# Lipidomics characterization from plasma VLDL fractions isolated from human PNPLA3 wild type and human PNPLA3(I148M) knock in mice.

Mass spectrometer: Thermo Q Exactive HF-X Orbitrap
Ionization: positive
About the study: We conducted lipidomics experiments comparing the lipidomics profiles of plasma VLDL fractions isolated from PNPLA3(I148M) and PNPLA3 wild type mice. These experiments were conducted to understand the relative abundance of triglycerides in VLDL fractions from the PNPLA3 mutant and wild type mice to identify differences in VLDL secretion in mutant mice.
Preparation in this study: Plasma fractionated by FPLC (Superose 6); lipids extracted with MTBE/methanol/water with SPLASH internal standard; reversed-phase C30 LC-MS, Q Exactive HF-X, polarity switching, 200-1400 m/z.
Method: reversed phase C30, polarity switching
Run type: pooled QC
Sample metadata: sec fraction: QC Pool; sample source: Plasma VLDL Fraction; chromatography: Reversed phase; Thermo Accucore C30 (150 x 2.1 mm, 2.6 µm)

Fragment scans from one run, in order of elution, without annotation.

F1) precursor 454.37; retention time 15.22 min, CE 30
63.45 26
66.03 24
66.05 28
66.65 28
71.70 25
85.12 25
95.71 27
117.39 23
119.37 25
120.13 30
121.69 24
126.40 26
188.96 23
189.18 24
204.95 27
221.53 40
221.54 100
229.64 26
235.53 25
286.67 27
301.49 41
375.49 26

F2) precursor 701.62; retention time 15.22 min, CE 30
56.09 58
68.10 55
71.05 64
77.39 55
82.36 50
84.56 51
86.45 59
135.43 52
150.44 48
175.11 57
180.90 54
182.38 55
224.86 100
224.88 57
225.18 48
255.15 50
277.30 49
322.77 48
351.93 62
405.35 61
429.88 50
453.16 59

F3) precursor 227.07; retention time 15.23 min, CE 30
52.96 40
54.67 37
57.09 37
58.28 34
66.02 34
70.99 37
75.76 41
76.75 40
88.84 36
92.72 39
111.41 36
117.45 35
138.58 35
144.17 35
184.97 39
224.81 100

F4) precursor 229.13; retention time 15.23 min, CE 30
51.72 21
59.14 22
60.27 23
60.49 22
60.57 20
62.98 24
65.43 21
65.48 20
68.12 22
68.17 23
68.19 26
71.00 24
88.56 21
92.49 23
97.41 22
110.91 21
112.26 23
149.94 27
165.25 20
221.94 100

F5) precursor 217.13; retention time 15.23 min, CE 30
52.53 74
61.27 69
61.60 86
63.09 80
65.39 70
65.41 83
67.21 93
70.93 100
77.34 91
79.44 86
109.99 78
161.36 88
171.50 81
214.45 87

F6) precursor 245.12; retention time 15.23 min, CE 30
60.43 38
65.33 41
92.80 46
114.42 40
137.38 44
139.44 44
141.36 47
225.59 100

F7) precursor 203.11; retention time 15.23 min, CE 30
51.82 93
52.58 80
62.82 84
77.87 91
87.90 85
88.41 82
90.23 100
101.97 94
146.65 95
151.58 95
156.68 92
160.70 91
192.06 96

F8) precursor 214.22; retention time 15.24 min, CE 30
50.19 70
54.00 64
56.49 64
61.21 71
62.73 63
62.81 100
67.97 90
72.07 72
77.33 67
80.67 67
80.85 78
84.88 70
102.09 73
103.47 75
120.57 73
121.65 74
175.66 79
196.73 74
212.01 90

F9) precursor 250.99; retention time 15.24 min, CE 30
59.16 55
63.29 70
63.73 52
68.52 52
68.68 55
71.42 58
71.44 66
71.69 65
77.99 53
91.07 67
92.60 49
93.12 59
100.00 51
102.09 47
118.56 50
124.11 51
173.35 52
180.80 54
224.26 100
225.10 57
225.11 68
242.70 49

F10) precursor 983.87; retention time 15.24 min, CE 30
76.64 37
77.28 47
79.41 40
80.88 41
84.42 54
107.16 41
107.35 40
122.30 51
151.22 42
156.48 42
194.07 43
220.35 43
225.15 100
225.16 47
236.68 40
251.42 51
265.82 38
525.41 55
564.57 57
703.40 43
874.94 45

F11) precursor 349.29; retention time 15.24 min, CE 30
51.14 51
53.10 41
56.49 45
60.07 47
62.76 65
62.78 53
62.80 52
65.35 47
70.88 52
70.91 71
74.83 47
75.48 53
76.16 46
79.26 48
84.43 48
91.13 61
100.08 50
102.05 48
108.26 62
142.53 49
301.49 100

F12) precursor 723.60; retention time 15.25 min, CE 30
63.07 24
63.07 26
65.49 24
65.62 22
68.22 26
73.77 21
74.26 23
77.50 22
78.52 23
81.74 25
88.62 26
107.10 21
127.19 22
150.54 22
155.39 22
247.65 22
270.10 21
290.48 23
301.49 100
306.24 21
366.67 27
523.52 21

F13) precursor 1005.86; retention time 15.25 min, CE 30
73.76 41
73.83 35
110.21 29
111.24 31
157.76 42
168.90 32
185.35 32
223.84 100
466.63 30
487.01 33

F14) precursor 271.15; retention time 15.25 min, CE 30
50.38 20
51.28 25
55.87 22
62.88 19
63.75 22
68.12 30
84.67 21
104.39 22
114.78 21
157.02 26
176.96 22
222.89 100
224.09 23

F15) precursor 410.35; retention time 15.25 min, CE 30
53.69 26
56.48 26
66.00 25
68.71 27
68.73 28
74.37 27
85.24 25
123.60 30
139.96 26
164.48 32
169.65 27
188.55 25
207.53 26
221.90 49
221.92 100
225.09 33
288.15 33
301.50 31
304.44 28
323.89 29
325.82 26
392.81 25

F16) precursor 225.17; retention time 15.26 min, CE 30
55.75 61
62.35 69
64.20 67
64.92 100
66.50 60
70.43 64
95.86 67
112.58 63
136.55 71
140.23 59
158.36 69
161.55 70
165.36 59
188.57 62
198.69 73

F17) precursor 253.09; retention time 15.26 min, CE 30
57.81 39
62.39 51
64.82 38
64.92 55
67.54 42
68.24 39
70.31 38
73.38 40
74.35 41
76.67 37
80.19 50
95.81 47
129.49 49
155.91 44
219.42 44
223.92 100
241.48 49
241.85 39
248.98 47

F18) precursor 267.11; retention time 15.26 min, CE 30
57.43 26
57.77 25
62.36 26
64.96 30
64.97 33
65.57 25
67.59 26
67.61 28
70.48 32
70.52 28
76.68 27
83.81 26
83.91 33
90.85 25
106.38 27
112.98 29
116.80 27
140.40 33
145.26 30
171.84 27
223.22 38
223.23 100

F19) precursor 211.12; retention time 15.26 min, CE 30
54.60 97
69.71 95
71.23 90
79.16 96
93.40 86
94.94 90
97.17 96
98.89 97
118.82 100
126.83 88
132.52 93
151.30 88

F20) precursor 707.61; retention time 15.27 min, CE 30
54.02 40
62.83 39
64.12 36
64.23 37
65.37 43
67.55 43
68.04 48
68.06 42
70.84 41
70.92 38
70.93 40
70.94 49
77.66 37
84.39 45
149.28 46
185.60 43
217.96 36
225.33 100
246.51 40
252.34 37
483.62 40
553.00 39

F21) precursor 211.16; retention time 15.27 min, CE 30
50.54 72
62.86 76
64.50 78
65.20 84
65.45 84
68.12 100
70.97 83
73.98 81
74.04 87
76.02 76
76.27 73
77.26 75
77.27 78
77.29 96
81.48 72
92.72 83
98.72 93
102.22 81
102.81 77
115.86 88
160.19 76
191.42 82

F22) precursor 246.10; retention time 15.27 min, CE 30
53.32 67
58.18 86
63.68 70
64.89 86
65.38 85
65.39 71
68.06 97
74.65 78
76.65 70
78.32 79
92.68 87
119.41 100
140.40 77
149.99 100
176.17 86

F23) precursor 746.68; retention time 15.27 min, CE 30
56.58 32
61.00 33
67.67 32
68.61 39
68.72 39
68.74 37
68.86 32
71.42 36
75.37 34
84.12 34
132.15 31
143.60 33
216.48 30
274.56 31
301.48 100
303.49 34
357.81 39
407.31 37
461.66 37
695.81 37
717.13 33
729.11 40

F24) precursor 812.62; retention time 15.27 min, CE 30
59.28 44
62.92 41
62.99 45
62.99 46
65.47 43
65.53 47
68.29 43
68.34 55
70.01 50
71.08 41
74.15 41
76.27 47
77.18 49
102.26 40
107.85 50
155.21 47
222.38 100
222.39 97
245.50 46
695.37 44
725.82 50
788.94 49

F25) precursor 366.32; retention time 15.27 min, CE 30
51.60 25
53.47 26
61.80 28
63.02 33
65.56 26
68.24 49
68.27 47
71.14 32
74.18 30
74.20 29
88.62 38
115.03 26
125.46 26
127.75 25
131.83 29
166.23 25
183.04 28
221.67 68
221.68 100
224.93 30
301.48 29

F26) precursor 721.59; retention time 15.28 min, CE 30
53.07 47
57.62 42
59.84 46
63.43 47
68.64 57
68.67 44
68.72 43
77.15 46
77.72 44
81.51 54
83.10 50
88.80 53
108.01 45
259.80 46
301.49 100
466.83 56
489.52 54
526.87 50
557.97 49
629.90 63

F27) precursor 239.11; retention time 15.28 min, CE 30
62.75 70
65.39 88
65.53 69
66.83 67
70.96 100
77.27 74
77.36 81
77.40 76
117.84 76
127.14 76
129.14 80
152.95 89
186.76 87
223.00 84

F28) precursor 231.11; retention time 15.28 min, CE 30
58.73 40
59.57 41
60.41 50
60.48 41
62.82 61
62.91 39
63.03 39
64.56 46
66.86 45
79.60 54
80.79 40
82.37 44
86.93 50
89.01 41
91.31 49
93.69 52
95.79 43
186.99 45
225.65 100
225.67 63

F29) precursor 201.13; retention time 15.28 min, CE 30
59.04 74
65.34 69
65.35 73
65.69 68
66.61 76
68.11 93
69.77 77
84.56 70
92.60 100
97.19 78
107.40 75
123.51 70
129.82 74
131.66 78
150.75 76
160.37 78
174.29 67

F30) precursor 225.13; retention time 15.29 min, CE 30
53.13 36
63.26 39
66.06 47
77.99 42
77.99 48
115.52 51
120.48 40
158.59 42
180.16 42
224.90 100
224.92 88

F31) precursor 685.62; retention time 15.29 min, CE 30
55.77 44
62.87 49
65.38 47
71.78 38
72.48 39
80.00 46
101.14 41
107.39 37
109.27 42
110.33 37
110.45 47
116.54 46
143.50 43
176.40 48
207.26 41
301.48 78
301.50 100

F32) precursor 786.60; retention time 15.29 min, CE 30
57.38 32
63.01 35
64.51 38
65.51 44
68.07 39
75.98 42
77.43 48
87.04 38
88.98 35
111.49 33
128.19 37
132.79 41
135.23 39
172.55 40
180.08 37
183.66 33
208.97 40
224.92 100
359.79 44
397.44 41

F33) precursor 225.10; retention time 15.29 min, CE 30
65.40 26
65.42 22
65.43 20
65.43 18
68.10 25
68.15 30
73.76 21
74.05 22
77.30 22
77.64 20
84.40 19
88.43 21
115.25 22
123.00 21
194.90 19
222.67 100

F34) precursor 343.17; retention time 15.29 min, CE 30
53.01 22
60.38 26
62.87 24
65.46 24
77.31 25
85.37 22
93.98 28
94.41 25
94.66 23
97.28 24
104.36 23
111.07 25
138.77 25
185.06 24
208.76 26
222.75 100
294.02 25

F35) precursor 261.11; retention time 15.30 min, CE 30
51.07 78
53.78 75
54.93 95
60.47 91
60.97 93
62.93 85
63.11 93
65.43 74
68.12 89
92.75 89
96.13 81
97.15 94
110.41 100

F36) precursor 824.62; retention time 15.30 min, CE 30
58.23 34
58.27 28
60.46 28
62.80 34
62.80 34
65.98 28
68.14 33
77.27 27
85.07 32
85.47 27
100.03 30
107.59 32
117.61 29
141.07 30
150.45 31
199.69 32
220.46 28
223.98 35
231.08 34
301.49 100

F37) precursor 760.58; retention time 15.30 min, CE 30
56.43 50
60.99 70
61.36 54
65.83 55
68.67 76
76.55 54
105.84 64
106.02 54
116.36 55
124.88 59
136.11 52
161.17 53
170.56 57
184.78 52
192.81 64
215.97 57
226.90 53
271.65 59
273.37 57
301.48 71
301.50 100
447.42 57

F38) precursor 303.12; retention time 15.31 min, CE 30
51.38 33
52.46 39
57.12 41
62.78 43
65.36 44
68.05 48
84.89 42
107.84 38
140.16 41
149.94 46
150.98 36
161.90 43
166.11 40
202.48 39
221.52 53
225.56 100
279.11 47

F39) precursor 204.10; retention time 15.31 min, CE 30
54.87 88
57.76 82
58.42 87
60.43 85
62.74 94
68.02 99
77.12 97
77.26 87
77.28 88
89.00 98
89.91 93
112.20 92
150.54 100
162.34 86
198.41 96

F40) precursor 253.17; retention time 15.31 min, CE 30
58.71 44
61.02 50
63.38 42
63.45 44
66.02 44
66.04 40
68.94 46
74.65 51
78.01 40
78.03 45
81.27 42
83.08 41
85.14 48
85.24 43
114.11 49
130.68 41
148.06 42
181.33 44
184.36 51
205.70 47
224.21 100
227.49 47

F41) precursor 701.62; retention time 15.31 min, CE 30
51.81 38
59.93 36
65.30 44
65.43 50
68.07 39
74.00 55
97.26 42
105.15 39
108.56 37
116.88 44
119.72 44
126.13 36
132.92 39
209.70 39
225.39 100
225.42 42
337.25 45
355.42 49
374.18 40
403.80 38
455.92 40
557.20 45

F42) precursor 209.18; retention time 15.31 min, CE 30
53.35 81
53.58 76
58.26 90
60.31 77
62.81 100
62.91 80
62.92 80
65.37 80
68.06 100
79.02 88
85.27 81
93.67 95
95.75 79
137.76 82
166.33 74
180.34 87

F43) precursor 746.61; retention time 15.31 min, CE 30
55.75 44
62.80 42
65.30 47
67.57 45
67.62 50
68.04 68
73.88 47
77.19 49
77.33 44
88.35 44
98.67 45
107.39 42
119.23 44
136.72 49
144.18 43
144.35 50
151.38 42
161.13 45
168.15 51
225.63 100
249.24 47
659.54 51

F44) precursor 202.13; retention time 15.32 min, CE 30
54.29 72
60.63 76
62.78 92
63.03 79
65.40 100
67.38 76
74.09 89
106.45 82
113.26 100
114.99 79
117.12 100
122.03 85
157.19 85
168.62 87

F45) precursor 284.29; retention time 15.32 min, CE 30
58.68 42
63.84 45
68.35 43
68.47 45
68.48 45
68.66 43
68.72 47
71.55 44
108.41 43
145.41 39
152.81 41
173.71 53
201.59 43
223.57 61
223.58 100

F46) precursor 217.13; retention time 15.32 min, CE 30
51.49 71
58.18 92
59.88 73
62.92 82
65.48 83
70.93 98
70.95 95
74.96 89
77.35 86
88.48 85
88.53 100
97.48 87
98.85 85
102.38 85
119.58 82
120.22 76
137.82 71
166.78 83
167.99 82
168.29 98

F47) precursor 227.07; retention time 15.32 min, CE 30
61.66 80
62.35 70
62.88 84
68.26 90
70.98 85
74.02 77
74.07 79
80.69 78
80.77 87
83.29 73
83.45 74
84.34 73
86.50 82
100.92 100
107.30 76
125.30 71
127.28 74
132.56 75
144.88 84
159.53 72
159.71 77
183.12 79

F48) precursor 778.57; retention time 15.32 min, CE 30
57.07 13
62.89 12
62.94 14
68.23 16
68.23 17
68.23 14
70.32 12
78.78 11
80.91 12
80.91 12
84.59 12
141.92 13
186.84 12
220.88 100
223.23 12
247.33 13
269.84 15
283.86 11
293.02 12
301.48 22
687.18 12
706.02 12

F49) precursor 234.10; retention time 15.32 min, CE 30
63.41 60
63.42 44
63.43 43
63.52 46
65.91 49
65.98 60
71.53 45
71.56 49
71.61 47
71.71 61
77.55 41
79.05 43
79.44 48
89.40 50
102.10 52
120.09 60
127.58 51
153.01 47
159.41 46
207.26 41
224.67 100
225.46 44

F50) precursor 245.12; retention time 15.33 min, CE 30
50.69 65
52.72 56
53.50 54
57.35 53
65.53 100
67.09 69
68.22 69
68.27 64
71.11 64
77.45 70
77.48 63
92.95 70
92.95 61
95.55 63
103.92 59
115.25 70
125.21 71
182.55 60

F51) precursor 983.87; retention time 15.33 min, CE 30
73.97 41
77.31 57
88.39 69
92.15 38
115.69 56
139.38 48
146.42 50
174.70 42
183.63 42
208.00 44
225.60 100
395.77 46
851.53 49

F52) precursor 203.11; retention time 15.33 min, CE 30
61.80 69
64.28 63
80.44 100
84.23 76
84.29 73
112.24 86
129.21 65
171.41 74
192.24 88

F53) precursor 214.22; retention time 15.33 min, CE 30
53.66 85
62.58 69
62.70 75
62.87 78
62.93 71
67.02 71
77.42 74
83.14 93
85.05 86
86.47 81
86.64 79
107.03 91
114.63 80
141.55 82
173.56 100
183.00 90

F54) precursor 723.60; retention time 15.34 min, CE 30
65.30 30
65.32 35
65.36 33
65.48 35
68.18 39
68.23 41
70.92 31
71.07 38
74.09 33
78.01 33
92.70 42
100.65 37
115.25 32
125.35 34
183.92 31
203.88 35
217.96 31
220.42 36
224.56 100
406.24 41
457.30 38
514.93 34

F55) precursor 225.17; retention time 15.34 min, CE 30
57.95 24
58.26 20
59.92 21
62.47 19
67.49 23
67.59 23
67.64 23
67.92 23
72.86 25
73.54 26
80.70 20
87.77 21
101.21 21
101.82 20
112.25 21
148.45 22
187.66 21
195.92 22
196.90 24
210.74 23
222.89 100
225.17 21

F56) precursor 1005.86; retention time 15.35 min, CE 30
70.79 40
71.44 35
73.54 40
73.93 40
101.20 37
103.42 42
115.25 36
128.02 40
128.80 33
131.71 34
191.84 35
215.89 39
223.83 46
223.84 100
298.29 41
316.26 36
437.86 37
452.06 37
472.24 39
534.51 36
626.17 35

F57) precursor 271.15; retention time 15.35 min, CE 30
50.28 17
51.51 15
62.95 16
64.97 15
64.98 14
65.06 15
65.07 18
67.63 18
67.82 20
73.63 16
73.66 19
120.66 18
140.18 18
221.92 100

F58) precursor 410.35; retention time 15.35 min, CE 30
50.05 24
50.41 25
63.16 24
65.69 23
77.53 25
97.18 26
114.60 24
115.46 25
125.11 23
127.24 23
133.95 25
152.86 25
177.49 24
179.78 27
180.29 22
190.53 23
202.92 24
221.91 100
221.92 35
226.16 25
301.48 29
301.50 28

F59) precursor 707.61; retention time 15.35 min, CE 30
50.90 34
63.82 31
66.04 30
68.09 35
77.08 30
77.13 32
81.29 34
84.38 32
92.48 33
100.28 34
130.74 35
140.49 30
150.70 31
223.93 100
251.60 39
261.38 37
274.91 33
283.20 32
301.49 51
323.69 31
465.42 31
476.28 37

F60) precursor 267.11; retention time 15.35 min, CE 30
52.90 51
60.50 48
62.89 56
65.42 64
67.44 51
68.12 57
68.13 62
68.15 51
77.26 53
77.31 48
79.27 50
82.21 57
84.48 55
88.50 50
102.27 49
119.18 50
124.17 53
125.96 47
196.35 48
224.22 100
224.23 97
242.73 50

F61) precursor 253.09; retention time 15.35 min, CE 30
58.44 23
62.91 23
62.91 28
65.34 21
65.36 24
65.46 30
68.03 31
68.12 27
68.16 29
72.28 25
74.04 33
83.73 26
84.48 28
108.65 24
150.22 32
165.07 28
223.22 100

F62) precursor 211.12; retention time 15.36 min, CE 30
56.58 72
57.07 75
60.91 81
61.09 72
63.33 85
68.70 94
75.26 79
78.04 80
78.97 73
79.24 70
85.12 75
108.02 84
112.54 75
114.72 74
125.89 86
136.94 76
153.89 79
182.60 100
196.98 79
210.77 86

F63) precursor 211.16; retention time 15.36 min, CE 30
64.11 68
65.39 79
67.24 68
70.63 71
72.30 73
77.31 80
104.63 95
115.25 83
122.41 76
159.93 100
179.89 75
